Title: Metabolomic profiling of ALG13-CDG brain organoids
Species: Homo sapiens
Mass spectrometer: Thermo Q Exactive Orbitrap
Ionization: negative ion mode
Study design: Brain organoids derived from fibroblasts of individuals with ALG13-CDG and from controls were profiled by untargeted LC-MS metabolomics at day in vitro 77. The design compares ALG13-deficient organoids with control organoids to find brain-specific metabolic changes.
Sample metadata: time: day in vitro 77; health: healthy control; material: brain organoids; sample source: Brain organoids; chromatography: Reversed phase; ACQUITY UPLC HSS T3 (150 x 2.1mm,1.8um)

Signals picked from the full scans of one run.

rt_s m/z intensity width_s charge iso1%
546 203.083 3.0e6 18 1 12
546 229.012 2.5e6 13 - -
546 352.197 9.0e5 19 1 20
546 94.981 6.0e5 11 - -
546 326.988 5.6e5 9 - -
546 300.936 5.1e5 10 - -
547 128.035 1.3e7 3 - -
547 221.012 1.1e6 10 - -
548 87.009 3.4e6 3 - -
548 180.059 3.1e6 14 - -
548 71.014 9.1e5 17 - -
549 188.950 8.2e5 13 - -
551 141.017 2.3e6 10 - -
551 358.947 1.0e6 13 - -
551 144.045 6.6e5 22 - -
552 119.035 6.7e6 5 - -
552 208.983 2.1e6 13 - -
553 164.012 9.3e5 12 - -
553 89.028 8.4e5 3 - -
553 227.960 3.6e6 9 - -
553 139.081 2.6e6 8 - -
553 217.012 9.1e5 13 - -
553 326.005 6.9e5 16 - -
554 78.959 4.7e6 9 - -
554 87.009 4.4e6 6 - -
555 218.067 2.3e6 9 - -
555 313.051 9.6e5 8 - -
555 325.007 7.6e5 7 1 16
556 276.925 7.1e5 17 - -
557 289.033 1.7e6 17 1 8
557 349.053 1.2e6 15 - -
557 287.052 1.1e6 11 1 14
557 371.035 6.2e5 11 - -
558 187.001 1.6e7 13 - -
558 240.049 3.5e6 8 1 8
558 229.012 2.4e6 10 - -
558 144.030 7.9e5 15 - -
558 236.916 7.6e5 16 - -
558 126.020 5.4e5 21 - -
558 171.027 1.2e7 13 1 5
